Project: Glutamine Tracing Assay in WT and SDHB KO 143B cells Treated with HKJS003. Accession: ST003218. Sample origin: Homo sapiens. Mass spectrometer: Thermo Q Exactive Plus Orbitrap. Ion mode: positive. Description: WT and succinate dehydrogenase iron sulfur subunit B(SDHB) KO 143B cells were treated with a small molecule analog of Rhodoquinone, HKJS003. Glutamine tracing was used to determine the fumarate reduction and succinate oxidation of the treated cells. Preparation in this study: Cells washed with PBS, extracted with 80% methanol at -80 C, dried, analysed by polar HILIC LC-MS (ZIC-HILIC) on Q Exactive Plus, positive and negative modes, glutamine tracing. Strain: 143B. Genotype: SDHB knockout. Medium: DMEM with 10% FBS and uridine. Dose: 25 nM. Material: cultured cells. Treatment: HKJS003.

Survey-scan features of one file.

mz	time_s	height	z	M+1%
336.310	386	3.1e4	-	-
75.103	386	2.7e4	-	-
258.071	387	1.8e5	-	-
204.087	387	1.3e5	-	-
245.076	387	1.3e5	-	-
257.074	387	9.5e4	-	-
288.228	387	9.0e4	-	-
373.138	387	8.0e4	-	-
194.103	387	6.9e4	-	-
341.182	387	5.8e4	-	-
250.179	387	5.1e4	-	-
273.049	387	4.8e4	-	-
388.254	387	3.7e4	-	-
576.466	387	3.0e4	-	-
522.598	387	3.0e4	-	-
118.082	388	2.8e5	-	-
127.050	388	1.9e5	-	-
190.107	388	1.3e5	-	-
257.124	388	1.3e5	-	-
260.053	388	9.9e4	-	-
140.082	388	8.3e4	-	-
341.104	388	7.0e4	-	-
203.077	388	6.6e4	-	-
247.028	388	5.1e4	-	-
175.023	388	4.7e4	-	-
412.189	388	3.8e4	-	-
136.064	388	3.7e4	-	-
217.068	388	2.9e4	-	-
140.068	390	1.5e5	-	-
320.143	390	1.2e5	-	-
313.067	390	1.0e5	-	-
291.085	390	8.9e4	-	-
418.178	390	7.0e4	-	-
267.158	390	6.4e4	-	-
176.092	390	5.8e4	-	-
164.930	390	5.3e4	-	-
143.118	390	5.3e4	-	-
315.172	390	4.7e4	-	-
212.085	390	4.2e4	-	-
308.091	390	4.2e4	-	-
315.062	390	4.1e4	-	-
685.204	390	4.0e4	-	-
165.102	390	3.1e4	-	-
252.144	390	2.6e4	-	-
288.203	391	3.7e5	1	11
129.102	391	3.7e5	-	-
301.111	391	2.0e5	-	-
222.108	391	1.6e5	-	-
70.066	391	1.6e5	-	-
194.085	391	1.5e5	-	-
217.118	391	1.5e5	-	-
222.116	391	1.1e5	-	-
374.214	391	1.1e5	-	-
163.047	391	8.5e4	-	-
256.059	391	8.1e4	-	-
356.218	391	7.2e4	-	-
263.134	391	5.9e4	-	-
220.925	391	5.7e4	-	-
136.112	391	5.4e4	-	-
166.072	391	5.4e4	-	-
164.107	391	5.3e4	-	-
158.173	391	5.3e4	-	-
222.135	391	4.9e4	-	-
198.974	391	4.5e4	-	-
407.075	391	4.3e4	-	-
144.175	391	4.1e4	-	-
303.133	391	4.1e4	-	-
293.080	391	3.9e4	-	-
382.877	391	3.9e4	-	-
115.070	391	3.8e4	-	-
500.297	391	3.6e4	-	-
152.107	391	3.6e4	-	-
87.056	391	3.5e4	-	-
133.064	391	2.5e4	-	-
298.161	393	1.2e5	-	-
196.064	393	1.1e5	-	-
158.118	393	1.1e5	-	-
270.145	393	9.3e4	-	-
227.114	393	9.2e4	-	-
74.099	393	8.5e4	-	-
396.196	393	7.3e4	-	-
532.440	393	5.8e4	-	-
314.064	393	5.8e4	-	-
760.584	393	5.0e4	-	-
383.218	393	4.6e4	-	-
313.176	393	4.4e4	-	-
124.112	393	4.1e4	-	-
154.134	393	3.9e4	-	-
314.138	393	3.6e4	-	-
144.982	394	2.9e5	-	-
118.098	394	1.1e5	-	-
118.095	394	9.8e4	-	-
398.174	394	4.5e4	-	-
188.054	394	4.2e4	-	-
215.094	394	4.1e4	-	-
708.511	394	3.4e4	-	-
124.087	396	2.7e5	-	-
118.077	396	1.9e5	-	-
257.057	396	7.6e4	-	-
155.118	396	5.1e4	-	-
